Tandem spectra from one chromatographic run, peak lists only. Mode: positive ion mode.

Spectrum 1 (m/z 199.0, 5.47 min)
# mass/charge,relative abundance %
193.0,32
179.0,25
177.0,24
175.0,25
165.0,32
159.0,25
158.9,24
157.5,29
157.0,100
153.0,45
152.9,25
152.2,26
147.1,25
141.0,78
139.0,60
137.8,24
128.1,27
123.0,24
97.2,25
72.5,25
66.3,27
60.1,24

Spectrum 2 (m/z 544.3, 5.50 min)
# mass/charge,relative abundance %
544.3,100
526.3,23
454.9,18
454.0,19
452.9,19
443.5,26
402.3,23
401.0,19
387.2,17
385.8,17
377.5,27
375.9,17
369.6,17
340.0,20
304.1,22
283.5,34
255.2,19
253.1,17
243.0,17
230.9,22
95.0,22
69.4,22

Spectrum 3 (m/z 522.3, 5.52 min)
# mass/charge,relative abundance %
492.8,25
490.3,26
488.3,30
487.3,48
486.3,100
458.8,38
434.0,25
399.3,23
397.3,42
397.3,33
389.4,27
385.5,36
372.4,24
355.7,28
348.9,30
328.9,39
310.2,24
243.2,26
239.2,27
148.0,58
146.1,42
94.8,30

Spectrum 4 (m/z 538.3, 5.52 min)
# mass/charge,relative abundance %
538.3,25
521.3,21
520.3,26
506.3,27
502.2,100
472.3,20
458.9,20
456.8,23
434.8,22
428.9,26
410.8,26
403.0,20
399.4,22
353.8,22
345.1,27
338.9,28
336.9,24
263.2,23
203.1,22
175.1,23
154.5,26
85.7,29

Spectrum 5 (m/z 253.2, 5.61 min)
# mass/charge,relative abundance %
253.2,41
253.0,37
252.9,35
234.9,48
227.9,35
217.9,30
200.9,27
199.0,28
198.9,100
195.9,30
184.4,34
183.0,34
176.9,33
167.9,27
158.9,34
146.1,28
140.9,37
119.0,32
93.0,26
72.6,26
65.0,34
45.6,26

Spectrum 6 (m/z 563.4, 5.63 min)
# mass/charge,relative abundance %
563.5,11
563.4,100
561.4,14
561.3,10
561.3,10
531.7,11
524.9,11
518.9,9
516.8,12
508.6,11
465.0,10
460.1,14
451.1,13
437.0,15
428.8,15
412.8,9
355.1,11
313.2,11
290.9,15
231.1,12
220.9,15
140.0,13

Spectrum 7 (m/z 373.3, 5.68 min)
# mass/charge,relative abundance %
355.3,100
255.2,37
254.2,58
239.2,100
235.2,28
225.2,30
213.2,53
211.1,46
199.1,62
187.1,57
183.1,52
172.1,37
169.1,45
161.1,42
159.1,67
146.1,56
145.1,31
143.1,28
123.1,37
121.1,30
119.1,39
105.1,43

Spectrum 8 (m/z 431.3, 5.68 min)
# mass/charge,relative abundance %
431.3,100
431.2,8
431.0,11
429.2,10
415.3,9
413.3,8
397.8,8
395.3,12
370.8,8
359.1,9
349.9,14
326.0,10
325.8,9
320.8,13
299.9,7
299.8,11
296.8,15
268.9,12
251.3,11
238.8,13
200.9,10
92.2,10

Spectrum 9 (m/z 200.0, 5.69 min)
# mass/charge,relative abundance %
195.0,33
177.0,95
176.0,46
175.0,55
160.0,47
159.0,41
159.0,53
157.0,62
141.0,90
139.0,60
138.9,100
134.9,37
123.0,52
121.0,56
120.9,43
120.1,32
116.9,33
106.9,44
89.9,32
87.3,72
78.6,45
57.9,35

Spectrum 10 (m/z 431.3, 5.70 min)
# mass/charge,relative abundance %
431.3,100
429.3,24
398.6,21
395.1,19
387.4,19
382.9,28
381.3,28
372.8,19
355.8,22
345.1,36
324.0,19
314.8,22
290.9,19
284.1,21
283.0,32
258.9,23
233.1,31
195.2,18
175.1,19
141.1,23
95.1,24
47.1,24

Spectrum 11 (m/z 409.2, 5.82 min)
# mass/charge,relative abundance %
409.2,16
409.2,100
387.9,10
380.5,9
379.2,7
369.9,7
367.9,7
364.6,10
354.9,8
352.9,8
325.5,12
323.2,8
316.9,8
290.1,12
232.9,9
211.0,7
208.1,8
175.1,9
167.0,8
140.9,7
60.6,9
53.6,7

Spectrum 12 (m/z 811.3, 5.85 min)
# mass/charge,relative abundance %
650.4,6
615.1,4
584.8,4
580.7,4
541.2,4
494.9,4
428.1,4
427.1,22
426.8,4
426.1,26
425.7,4
425.1,100
423.6,5
409.2,4
404.8,5
367.5,5
232.9,5
222.1,4
216.0,4
179.0,4
134.1,4
49.4,4

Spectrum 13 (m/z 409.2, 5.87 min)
# mass/charge,relative abundance %
409.3,9
409.2,100
409.1,10
407.6,12
388.9,9
381.1,11
368.4,8
365.4,9
355.9,9
352.9,9
329.4,10
317.9,9
316.9,17
304.9,13
299.9,12
289.8,11
289.1,9
276.9,8
241.1,14
161.6,8
105.1,9
67.9,9

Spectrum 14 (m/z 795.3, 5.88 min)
# mass/charge,relative abundance %
782.2,7
764.6,10
747.4,7
734.0,8
677.7,10
644.8,6
606.8,6
592.8,6
580.8,6
510.6,7
496.1,13
474.0,10
411.2,21
410.2,15
409.9,7
409.2,9
409.2,100
408.3,8
354.9,10
291.1,9
280.6,7
167.2,13

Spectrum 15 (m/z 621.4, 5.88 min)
# mass/charge,relative abundance %
621.4,100
560.3,11
514.8,13
483.1,10
462.8,11
444.3,12
440.8,14
433.2,12
417.2,14
412.2,11
409.2,32
380.9,13
365.1,12
349.4,15
336.9,13
336.4,13
300.9,12
235.1,25
235.1,12
200.1,14
134.4,18
102.1,13

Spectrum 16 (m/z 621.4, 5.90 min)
# mass/charge,relative abundance %
621.4,100
575.6,16
565.3,12
553.7,13
539.3,17
536.3,12
491.2,13
450.8,16
427.9,17
410.2,19
409.2,16
392.3,16
374.8,18
331.2,12
322.9,13
310.8,18
307.6,15
292.2,12
146.1,17
123.1,12
119.0,16
107.0,17

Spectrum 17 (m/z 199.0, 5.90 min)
# mass/charge,relative abundance %
197.0,16
194.9,19
177.0,40
175.0,19
175.0,41
172.0,23
168.9,16
168.1,15
157.0,100
151.1,24
151.0,33
142.1,15
141.0,63
140.0,19
139.0,32
123.0,29
121.0,37
116.9,21
115.1,15
112.0,15
107.1,17
74.7,23

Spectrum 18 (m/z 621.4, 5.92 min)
# mass/charge,relative abundance %
621.4,100
567.8,19
520.7,18
508.2,24
493.0,19
485.4,21
481.7,20
477.0,23
475.8,30
464.8,20
457.0,18
426.8,22
409.2,19
389.3,23
351.0,23
341.8,20
323.2,20
307.1,27
255.5,20
139.2,18
87.4,21
72.5,18

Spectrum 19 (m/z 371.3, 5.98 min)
# mass/charge,relative abundance %
356.9,39
353.4,39
336.9,24
315.8,24
275.3,21
272.6,36
271.3,14
269.3,73
268.3,100
258.9,21
254.9,47
253.9,31
247.8,33
219.1,27
215.1,26
211.2,32
207.0,23
194.9,44
177.2,26
176.9,47
158.0,33
58.0,32

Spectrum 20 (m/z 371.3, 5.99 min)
# mass/charge,relative abundance %
371.2,17
355.9,25
355.2,21
338.9,21
330.4,18
311.2,19
297.9,23
297.9,18
293.9,29
284.2,16
272.9,16
269.3,13
268.3,100
255.1,18
248.0,21
238.9,15
215.2,16
161.7,13
131.1,16
108.3,21
83.7,15
51.9,21

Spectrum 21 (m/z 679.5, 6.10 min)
# mass/charge,relative abundance %
679.5,100
658.7,21
597.7,21
588.8,32
587.0,21
579.7,22
536.1,19
530.8,18
516.7,19
489.8,18
486.8,18
417.8,21
409.2,32
409.2,19
371.2,19
353.8,18
348.9,20
295.1,23
293.2,20
291.2,18
291.1,24
222.1,19

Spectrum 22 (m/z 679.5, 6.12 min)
# mass/charge,relative abundance %
679.5,100
671.6,17
659.1,10
659.0,15
650.7,12
578.8,12
576.8,14
551.7,22
548.7,17
545.3,11
541.7,9
508.8,17
479.8,11
447.3,14
437.6,16
384.6,14
371.2,28
327.9,22
295.1,12
293.1,13
262.9,14
248.2,16

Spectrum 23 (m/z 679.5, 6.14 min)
# mass/charge,relative abundance %
679.6,22
679.5,100
666.7,11
621.4,8
617.0,24
613.4,15
600.8,19
570.3,8
570.1,20
567.8,16
553.1,18
518.8,11
513.8,27
487.8,16
433.9,27
397.2,13
385.2,17
379.2,20
375.3,23
367.1,15
279.1,11
225.4,16

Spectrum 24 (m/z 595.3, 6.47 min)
# mass/charge,relative abundance %
595.3,100
592.4,24
534.8,32
533.9,34
510.2,24
509.1,26
464.5,23
431.2,23
416.2,25
402.9,38
378.4,33
362.2,23
362.2,28
361.2,28
350.3,21
343.2,26
343.1,25
291.1,26
277.2,23
221.0,35
150.0,25
149.0,27

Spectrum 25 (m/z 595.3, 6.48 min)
# mass/charge,relative abundance %
595.3,20
595.2,100
530.3,16
529.1,20
527.8,29
488.8,15
479.3,20
467.3,27
432.2,26
430.8,17
388.8,17
379.1,18
363.2,17
361.2,17
346.8,29
332.9,26
323.9,31
235.1,22
226.9,17
190.0,26
149.0,20
115.1,25

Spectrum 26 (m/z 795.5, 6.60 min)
# mass/charge,relative abundance %
795.6,17
795.5,100
764.1,16
705.2,24
674.7,24
668.8,20
667.0,19
639.7,21
632.7,24
614.3,18
612.8,20
605.8,17
582.9,24
574.8,19
543.2,22
538.8,19
429.2,23
364.3,17
325.1,18
293.7,24
226.9,24
181.0,19

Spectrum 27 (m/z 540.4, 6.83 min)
# mass/charge,relative abundance %
505.8,14
469.0,17
422.4,18
367.3,18
362.0,15
345.2,15
343.1,14
341.3,16
340.4,16
340.3,35
301.3,17
284.3,16
283.5,18
283.3,100
241.9,13
161.8,13
135.1,16
124.1,22
123.1,18
121.6,17
114.5,13
102.1,29

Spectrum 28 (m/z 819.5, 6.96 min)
# mass/charge,relative abundance %
816.1,21
651.7,27
622.8,27
561.8,28
550.8,26
509.2,18
423.2,24
423.2,23
421.2,100
414.3,20
404.0,18
385.2,23
372.9,18
357.5,26
329.1,18
322.1,20
227.0,24
221.1,19
203.0,17
189.1,24
187.4,17
147.0,40

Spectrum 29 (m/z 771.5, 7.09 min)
# mass/charge,relative abundance %
771.5,100
769.5,14
767.6,12
675.4,11
638.4,11
622.8,10
616.7,13
588.7,16
572.3,13
480.8,9
475.4,10
460.8,10
379.3,9
373.2,12
354.9,11
335.2,9
331.2,10
305.2,11
286.9,9
273.1,10
251.1,10
227.0,12

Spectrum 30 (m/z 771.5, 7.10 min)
# mass/charge,relative abundance %
771.6,35
771.5,100
691.4,20
671.4,24
592.2,20
590.2,21
572.2,22
546.8,23
535.3,21
529.2,23
524.8,22
520.9,21
437.8,29
437.3,26
391.2,21
343.2,22
319.2,29
273.1,24
252.9,21
227.0,62
199.1,26
181.1,19

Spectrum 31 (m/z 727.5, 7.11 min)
# mass/charge,relative abundance %
727.6,18
727.5,100
727.2,22
723.5,22
641.4,19
585.8,18
537.0,24
509.8,24
415.2,15
391.2,15
390.8,17
293.2,18
288.9,18
263.1,17
259.1,16
247.1,18
232.1,19
229.1,22
227.0,15
135.0,15
97.2,16
94.0,25

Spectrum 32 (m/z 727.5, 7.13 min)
# mass/charge,relative abundance %
727.6,13
727.5,100
725.7,13
722.7,16
681.4,15
680.8,15
597.1,15
550.8,15
472.3,14
463.3,15
375.2,17
362.2,13
305.1,13
275.2,16
273.1,14
271.2,27
243.1,16
231.1,13
215.1,13
195.4,13
171.1,17
152.1,18

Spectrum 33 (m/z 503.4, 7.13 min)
# mass/charge,relative abundance %
503.4,100
503.2,25
501.2,23
489.4,23
447.2,25
439.4,30
399.3,18
390.9,20
376.9,19
343.6,18
317.2,22
313.5,21
312.8,20
301.9,27
300.9,19
291.2,39
261.1,23
245.9,23
235.1,39
136.1,22
117.7,28
113.0,19

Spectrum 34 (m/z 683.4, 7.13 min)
# mass/charge,relative abundance %
683.4,100
677.1,15
611.3,17
564.2,21
551.2,18
513.3,21
471.2,16
419.2,20
414.8,16
401.2,17
377.3,20
344.9,16
336.2,19
331.2,23
328.0,23
305.1,18
288.9,15
276.1,18
228.6,18
227.1,18
199.1,14
64.7,14

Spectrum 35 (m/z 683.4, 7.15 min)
# mass/charge,relative abundance %
683.4,100
615.7,17
599.4,13
597.3,13
509.4,14
467.6,16
463.8,14
426.3,13
405.3,14
405.1,14
397.8,14
343.1,13
301.1,14
275.1,13
263.2,16
243.1,13
233.1,13
220.9,15
218.1,15
187.1,15
155.1,14
80.4,16

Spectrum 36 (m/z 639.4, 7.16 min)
# mass/charge,relative abundance %
639.4,100
533.6,23
530.7,19
428.3,17
419.2,19
379.2,17
367.1,15
365.3,16
363.9,19
317.2,15
315.2,19
301.1,19
295.1,16
225.1,17
186.1,19
171.1,15
161.1,19
156.1,14
142.1,15
139.1,14
133.1,14
109.1,17

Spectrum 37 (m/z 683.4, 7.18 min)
# mass/charge,relative abundance %
683.4,100
681.3,16
680.5,19
639.6,17
617.8,17
608.8,19
598.3,17
597.4,16
597.3,21
589.4,22
419.2,17
412.2,17
380.2,20
379.2,17
359.0,17
355.2,20
351.2,17
247.9,16
243.1,17
230.9,15
95.0,18
66.7,19

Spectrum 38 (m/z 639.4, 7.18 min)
# mass/charge,relative abundance %
639.4,100
637.4,13
637.3,12
571.3,12
567.3,17
554.3,12
553.3,21
540.3,13
513.2,12
475.3,14
441.2,12
408.3,15
401.3,17
353.2,13
287.1,13
274.1,17
271.2,16
215.1,17
197.1,14
178.8,12
156.1,15
73.2,16

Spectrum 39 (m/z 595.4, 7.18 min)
# mass/charge,relative abundance %
595.4,100
592.4,14
567.6,20
549.3,13
518.4,19
510.3,13
509.3,16
509.2,17
506.3,13
464.3,13
433.3,13
321.2,13
235.2,17
233.2,19
205.1,13
199.1,15
195.0,13
155.1,13
151.1,18
121.1,15
84.0,13
83.4,17

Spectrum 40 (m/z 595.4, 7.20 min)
# mass/charge,relative abundance %
595.4,100
595.3,11
542.3,8
524.3,10
469.3,9
435.3,8
431.3,9
406.1,10
375.2,10
347.2,13
341.7,9
336.0,9
303.1,8
279.1,10
222.9,9
216.1,11
171.1,12
156.1,8
155.1,9
133.1,8
131.9,8
74.2,10

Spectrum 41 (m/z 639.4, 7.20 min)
# mass/charge,relative abundance %
639.5,18
639.4,100
637.4,22
579.4,18
575.4,18
553.3,57
527.3,20
480.3,23
411.8,18
410.9,16
393.2,18
390.8,23
387.2,16
344.8,19
321.2,20
277.2,19
220.9,19
215.1,21
191.1,18
156.1,21
111.0,16
64.4,18

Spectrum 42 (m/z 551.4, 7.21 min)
# mass/charge,relative abundance %
551.5,18
551.4,100
549.4,15
547.7,14
519.3,15
518.3,15
466.2,15
465.2,24
446.0,16
445.8,15
423.2,18
369.4,20
353.1,15
335.2,16
317.1,16
303.1,15
291.2,18
228.9,15
194.9,15
172.1,14
129.1,18
127.0,16

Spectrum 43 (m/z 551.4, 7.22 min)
# mass/charge,relative abundance %
551.6,15
551.4,100
551.3,12
479.3,17
466.2,12
465.3,12
460.4,15
429.2,16
426.2,14
391.3,16
381.2,14
361.3,13
311.2,19
300.9,14
277.3,13
252.1,17
247.1,14
243.1,12
171.1,20
163.1,12
155.1,17
93.9,14

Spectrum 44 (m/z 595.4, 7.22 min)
# mass/charge,relative abundance %
595.5,17
595.5,21
595.4,100
593.4,15
591.9,17
562.8,16
518.8,21
507.1,17
445.8,14
440.3,15
412.2,14
257.1,16
215.1,17
194.1,15
191.1,18
190.4,22
159.0,15
156.1,27
155.1,15
149.1,15
128.0,21
97.1,23

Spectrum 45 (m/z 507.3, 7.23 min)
# mass/charge,relative abundance %
507.3,100
505.3,14
505.3,15
490.2,16
455.2,17
444.8,13
439.8,18
380.2,14
379.7,15
376.8,15
371.2,12
357.2,17
356.8,14
316.0,13
262.1,12
251.1,15
243.1,12
238.9,14
235.1,17
225.1,14
169.1,19
57.8,16

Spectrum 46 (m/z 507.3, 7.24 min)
# mass/charge,relative abundance %
507.4,10
507.3,100
505.3,10
448.8,8
440.2,8
421.2,12
324.9,9
319.1,9
298.9,8
287.2,8
259.1,10
251.2,9
171.1,12
158.1,8
155.1,9
146.8,9
139.1,8
125.1,8
123.1,8
98.0,10
97.6,9
86.6,8

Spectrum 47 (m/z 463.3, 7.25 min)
# mass/charge,relative abundance %
463.4,11
463.3,100
431.3,11
379.2,10
341.3,9
338.8,9
338.4,10
224.1,10
215.1,15
200.1,14
193.7,11
172.1,9
169.0,9
162.9,16
156.1,10
149.1,11
143.0,10
137.8,12
127.0,11
111.0,10
106.6,12
53.6,12

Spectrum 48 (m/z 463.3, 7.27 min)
# mass/charge,relative abundance %
463.3,100
415.5,8
384.1,7
377.2,14
348.4,7
338.2,7
337.2,11
305.1,7
289.7,7
287.2,6
215.2,6
215.1,6
203.1,6
199.1,6
195.0,6
193.1,6
181.0,6
174.1,7
171.1,7
127.0,8
111.0,11
98.7,9

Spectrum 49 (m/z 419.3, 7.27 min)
# mass/charge,relative abundance %
419.3,100
389.0,8
366.2,7
347.1,8
346.4,9
294.1,8
293.1,14
286.9,7
269.3,10
241.5,7
240.9,9
234.7,8
232.1,8
231.9,9
222.9,9
155.1,7
145.0,11
144.1,7
129.0,7
116.8,7
112.5,8
49.8,8

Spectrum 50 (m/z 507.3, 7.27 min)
# mass/charge,relative abundance %
507.4,8
507.3,100
505.4,8
505.3,13
505.3,9
493.3,8
473.3,14
421.2,9
349.2,8
328.9,9
286.2,8
259.1,8
258.9,8
243.1,10
235.1,9
231.1,8
213.1,8
171.1,8
142.1,9
127.0,8
113.1,8
89.2,9

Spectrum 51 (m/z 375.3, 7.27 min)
# mass/charge,relative abundance %
375.3,100
352.2,11
338.4,18
319.2,11
319.2,18
317.0,18
265.1,16
263.1,20
261.1,13
255.2,12
250.1,19
249.1,5
222.9,4
205.1,6
189.7,16
172.1,21
171.1,16
160.3,17
152.2,14

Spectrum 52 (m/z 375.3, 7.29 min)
# mass/charge,relative abundance %
375.3,22
375.3,31
375.3,100
375.2,27
373.2,19
371.4,18
352.2,22
350.2,19
337.3,22
275.2,19
271.4,20
263.1,20
255.2,20
249.1,17
241.2,17
235.2,18
233.1,22
223.1,21
187.0,21
185.1,17
127.0,26
107.1,21

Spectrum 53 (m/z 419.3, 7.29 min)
# mass/charge,relative abundance %
419.7,8
419.3,100
419.2,12
417.6,7
384.0,7
334.2,7
307.3,7
293.1,9
263.3,7
240.9,12
222.9,9
222.9,8
216.2,7
211.9,8
199.1,7
183.0,7
171.1,8
155.1,8
147.0,7
145.9,7
112.1,7
62.4,8

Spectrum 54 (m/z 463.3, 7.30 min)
# mass/charge,relative abundance %
463.3,100
461.3,11
417.3,10
416.4,12
403.2,10
383.2,11
377.2,12
367.1,10
357.0,10
351.2,10
337.2,15
308.7,10
291.2,13
249.2,18
245.1,10
240.9,12
209.0,11
199.1,11
177.4,13
149.1,10
137.1,13
127.0,11

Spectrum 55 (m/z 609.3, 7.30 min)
# mass/charge,relative abundance %
609.3,100
607.3,12
607.3,19
593.5,12
586.9,12
579.7,11
528.4,14
521.2,11
466.8,13
375.3,11
365.2,11
363.8,14
360.9,11
339.2,13
334.9,12
301.1,10
272.6,17
267.2,11
207.1,13
196.1,12
184.0,13
129.0,11

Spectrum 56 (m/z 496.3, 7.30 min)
# mass/charge,relative abundance %
496.3,100
496.1,12
491.5,8
480.4,23
467.2,11
448.3,17
401.2,17
389.5,12
380.2,13
357.1,20
351.2,14
340.9,19
324.5,21
287.1,25
253.1,19
246.0,19
242.9,24
220.9,28
219.1,12
164.9,27
159.0,15
156.1,11

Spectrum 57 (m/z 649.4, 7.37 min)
# mass/charge,relative abundance %
649.5,31
649.5,100
646.4,44
600.4,32
517.4,28
490.8,26
472.8,25
437.2,27
394.1,28
389.2,39
374.9,28
361.2,26
359.2,29
335.8,31
330.9,28
322.2,34
305.2,29
303.2,32
266.9,28
244.9,45
204.1,36
165.1,31

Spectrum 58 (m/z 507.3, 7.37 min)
# mass/charge,relative abundance %
507.3,100
505.3,58
501.6,51
492.3,37
488.8,57
391.2,36
375.2,36
371.2,38
352.6,38
322.7,38
304.8,38
290.0,46
282.1,56
263.1,39
254.2,36
253.1,45
251.1,51
224.0,51
219.8,42
171.1,39
129.0,51
111.0,53

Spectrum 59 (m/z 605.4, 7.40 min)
# mass/charge,relative abundance %
605.5,31
605.4,100
605.3,12
603.5,12
603.3,19
575.8,17
571.3,20
545.5,13
544.8,13
541.3,19
506.3,21
461.2,13
398.9,14
337.2,16
332.2,15
329.3,15
291.2,18
274.2,16
179.0,22
162.1,17
149.1,19
135.0,21

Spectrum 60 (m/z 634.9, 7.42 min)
# mass/charge,relative abundance %
634.9,46
631.3,32
625.3,35
532.3,33
494.8,32
445.3,42
443.1,31
438.2,36
388.2,30
376.2,37
374.1,33
340.9,30
297.1,29
259.5,34
242.9,42
226.9,100
224.9,31
220.2,31
211.1,45
177.1,31
175.1,48
162.2,30

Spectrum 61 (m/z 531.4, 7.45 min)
# mass/charge,relative abundance %
531.4,40
531.2,35
529.4,41
501.4,58
497.3,43
496.3,37
495.3,100
471.3,48
464.4,39
459.3,45
417.2,36
412.1,37
396.8,51
385.2,50
373.2,46
336.1,36
307.2,34
293.2,42
289.2,35
240.9,42
202.7,63
121.1,58

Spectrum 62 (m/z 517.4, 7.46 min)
# mass/charge,relative abundance %
517.4,100
517.2,17
515.2,12
501.7,14
461.3,11
451.2,18
427.1,11
418.7,16
388.9,12
386.8,12
374.8,11
317.2,12
292.9,15
283.0,11
277.1,17
259.9,17
192.1,16
190.8,12
186.8,16
183.8,17
178.1,13
177.1,18

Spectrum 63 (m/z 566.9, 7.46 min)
# mass/charge,relative abundance %
567.3,26
565.3,32
524.3,30
522.3,38
460.8,27
438.2,25
435.8,28
415.2,31
391.3,27
367.2,37
340.2,35
315.2,36
304.4,26
228.0,29
227.0,100
225.2,30
222.9,27
217.6,28
160.0,35
159.4,43
159.2,32
159.0,67

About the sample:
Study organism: Actinomyces
Mass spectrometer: maXis
Data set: ICBG Stuffs Upload
